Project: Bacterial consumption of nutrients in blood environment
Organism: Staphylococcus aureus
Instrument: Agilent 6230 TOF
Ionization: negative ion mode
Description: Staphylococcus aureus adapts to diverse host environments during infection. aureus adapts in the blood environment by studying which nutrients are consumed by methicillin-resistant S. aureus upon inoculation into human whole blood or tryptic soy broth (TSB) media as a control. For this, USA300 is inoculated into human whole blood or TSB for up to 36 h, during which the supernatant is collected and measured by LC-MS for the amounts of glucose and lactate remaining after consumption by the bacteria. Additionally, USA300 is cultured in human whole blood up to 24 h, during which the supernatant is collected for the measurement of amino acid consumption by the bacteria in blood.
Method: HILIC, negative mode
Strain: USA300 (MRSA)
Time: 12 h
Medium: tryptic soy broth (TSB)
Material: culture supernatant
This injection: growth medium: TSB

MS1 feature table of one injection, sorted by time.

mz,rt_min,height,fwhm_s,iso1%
516.270,5.10,3.2e4,5,-
448.227,5.10,3.0e4,7,-
682.377,5.10,2.8e4,4,-
405.225,5.10,2.5e4,6,-
564.283,5.10,2.1e4,19,-
404.136,5.10,2.0e4,8,-
677.360,5.10,1.9e4,12,42
512.276,5.10,1.8e4,6,-
645.338,5.10,1.6e4,7,-
478.247,5.10,1.5e4,4,-
659.351,5.10,1.5e4,6,-
683.372,5.10,1.5e4,5,-
672.388,5.10,1.3e4,23,-
746.408,5.10,1.2e4,5,-
1122.617,5.10,9.9e3,6,-
760.413,5.10,9.0e3,4,-
748.403,5.10,8.8e3,4,-
730.397,5.10,8.8e3,5,-
704.381,5.10,8.4e3,4,-
809.497,5.10,8.0e3,4,-
665.343,5.10,8.0e3,6,-
504.297,5.12,4.3e4,5,-
714.435,5.12,3.4e4,6,-
601.350,5.12,2.8e4,5,-
708.387,5.12,1.3e4,4,-
688.389,5.12,8.9e3,4,-
670.410,5.14,3.4e4,4,-
767.464,5.14,2.2e4,5,-
843.476,5.14,1.6e4,5,-
315.082,5.14,1.4e4,4,-
351.058,5.14,6.2e3,13,-
397.244,5.15,4.5e4,5,-
437.272,5.15,2.7e4,7,-
482.296,5.15,2.1e4,6,-
357.211,5.15,1.6e4,4,-
203.102,5.17,4.6e4,6,-
159.076,5.17,3.9e4,4,-
551.317,5.17,3.3e4,5,-
284.160,5.17,2.8e4,4,-
274.140,5.17,1.8e4,6,-
189.087,5.17,1.3e4,3,-
409.241,5.17,1.2e4,5,-
281.111,5.17,1.1e4,3,-
214.032,5.19,4.7e4,4,-
236.014,5.19,3.2e4,5,-
371.989,5.19,2.7e4,5,-
439.977,5.19,2.4e4,5,-
162.068,5.19,2.3e4,4,-
704.357,5.19,2.1e4,3,-
326.135,5.19,1.1e4,5,-
772.346,5.19,1.0e4,11,-
200.017,5.19,9.3e3,6,-
145.060,5.19,8.4e3,4,-
357.974,5.19,7.4e3,4,-
420.136,5.19,6.7e3,3,-
268.004,5.19,5.3e3,4,-
304.002,5.20,3.4e4,5,-
643.939,5.20,2.3e4,4,-
711.926,5.20,2.0e4,4,-
507.964,5.20,1.8e4,5,-
575.951,5.20,1.8e4,4,-
779.914,5.20,1.7e4,4,-
990.350,5.20,7.9e3,3,-
684.402,5.20,6.9e3,4,-
132.923,5.20,6.9e3,6,-
956.353,5.20,6.3e3,3,-
425.962,5.20,6.1e3,4,-
996.821,5.24,4.1e4,44,20
1064.808,5.24,3.6e4,26,26
1132.797,5.24,3.3e4,6,25
690.878,5.24,2.9e4,49,-
758.866,5.24,2.7e4,44,-
826.853,5.24,2.5e4,45,-
894.840,5.24,2.2e4,43,20
962.828,5.24,2.2e4,5,18
1166.791,5.24,1.5e4,4,26
793.361,5.24,8.6e3,6,146
759.368,5.24,8.4e3,46,-
861.349,5.24,8.1e3,27,125
1099.305,5.24,7.9e3,5,-
725.375,5.24,7.8e3,43,-
554.904,5.24,7.3e3,37,-
622.891,5.25,2.5e4,47,-
295.051,5.25,2.0e4,5,-
363.038,5.25,1.3e4,5,-
296.082,5.25,8.3e3,4,-
318.067,5.25,7.3e3,4,-
593.219,5.25,6.9e3,4,-
623.393,5.25,6.0e3,44,-
525.230,5.27,1.1e4,8,-
1100.345,5.27,1.1e4,8,23
1134.337,5.27,1.0e4,7,-
1168.331,5.27,9.9e3,8,-
1066.350,5.27,9.4e3,9,68
428.114,5.27,7.8e3,9,23
431.027,5.27,6.5e3,4,-
488.125,5.27,5.2e3,9,-
456.008,5.29,4.6e4,5,-
388.020,5.29,4.6e4,5,-
591.983,5.29,3.9e4,5,15
659.970,5.29,3.4e4,5,16
863.932,5.29,2.5e4,5,21
255.131,5.29,1.8e4,6,-
931.919,5.29,1.8e4,5,21
999.907,5.29,1.7e4,5,-
828.396,5.29,1.5e4,6,-
794.402,5.29,1.4e4,6,-
862.388,5.29,1.3e4,8,-
760.409,5.29,1.3e4,6,46
896.383,5.29,1.3e4,6,26
1135.880,5.29,1.3e4,6,29
964.370,5.29,1.2e4,7,-
998.362,5.29,1.2e4,8,22
930.375,5.29,1.1e4,8,61
1032.357,5.29,1.1e4,8,31
799.027,5.29,8.0e3,4,-
1101.888,5.29,7.1e3,5,-
658.901,5.29,6.8e3,9,-
829.938,5.29,6.6e3,4,-
1134.844,5.29,6.6e3,7,-
897.927,5.29,6.5e3,4,-
761.950,5.29,5.7e3,4,-
964.873,5.29,5.7e3,6,-
998.861,5.29,5.6e3,8,-
896.889,5.29,5.5e3,6,60
240.928,5.29,5.5e3,9,-
613.208,5.29,5.5e3,7,-
1032.865,5.29,5.1e3,7,65
116.071,5.30,3.7e4,5,-
727.957,5.30,3.3e4,5,-
523.995,5.30,3.3e4,5,-
795.945,5.30,2.9e4,5,15
162.074,5.30,2.2e4,6,-
306.918,5.30,1.7e4,7,-
238.930,5.30,1.5e4,7,-
1067.894,5.30,1.4e4,6,29
726.412,5.30,1.4e4,7,-
391.107,5.30,1.2e4,5,-
692.421,5.30,1.1e4,6,42
323.119,5.30,1.1e4,5,-
658.426,5.30,1.0e4,5,-
459.093,5.30,1.0e4,5,-
292.139,5.30,8.9e3,7,-
1169.874,5.30,6.7e3,4,-
496.101,5.30,5.4e3,9,-
633.324,5.32,1.8e4,7,33
701.312,5.32,1.1e4,8,36
670.228,5.32,7.6e3,11,45
360.127,5.32,7.0e3,12,-
292.052,5.32,6.0e3,3,-
512.271,5.32,5.8e3,6,-
376.902,5.32,5.3e3,8,-
534.254,5.34,7.8e3,9,-
602.241,5.34,6.6e3,12,-
278.075,5.34,5.6e3,8,-
895.343,5.35,8.5e3,20,-
1133.296,5.35,7.8e3,15,-
657.385,5.35,7.2e3,47,-
1098.803,5.37,1.7e4,17,24
1030.815,5.37,1.7e4,18,27
1166.790,5.37,1.4e4,17,-
691.380,5.37,8.5e3,41,47
1031.317,5.37,8.3e3,18,-
827.356,5.37,8.1e3,25,-
929.335,5.37,8.0e3,41,119
997.322,5.37,7.7e3,19,-
1065.309,5.37,7.4e3,16,-
1167.291,5.37,7.2e3,15,-
210.087,5.37,6.7e3,8,-
1110.134,5.37,5.6e3,12,-
1087.471,5.39,6.3e3,10,-
923.824,5.40,5.8e3,15,66
685.142,5.42,7.9e3,13,-
963.330,5.42,7.0e3,25,-
1059.800,5.44,5.7e3,12,-
753.131,5.44,5.5e3,11,-
617.154,5.45,2.0e4,14,29
753.855,5.47,6.9e3,17,-
1127.789,5.47,5.8e3,12,57
1093.800,5.47,5.3e3,16,61
312.118,5.50,2.2e4,17,24
244.129,5.52,2.8e4,15,16
719.860,5.52,6.0e3,17,55
380.105,5.54,1.8e4,15,20
516.080,5.54,6.5e3,13,-
448.092,5.55,1.0e4,14,-
253.080,5.55,5.8e3,10,-
185.092,5.57,6.5e3,14,-
1195.319,5.57,5.8e3,18,-
1021.621,5.59,6.7e3,13,-
658.889,5.59,5.5e3,69,-
957.364,5.60,9.2e3,13,-
509.980,5.60,8.3e3,10,-
1053.879,5.60,8.2e3,11,-
1059.345,5.60,8.2e3,13,-
787.863,5.60,6.3e3,7,-
821.862,5.60,5.7e3,6,-
719.873,5.60,5.4e3,7,-
295.139,5.62,3.0e4,11,21
306.017,5.62,1.9e4,10,-
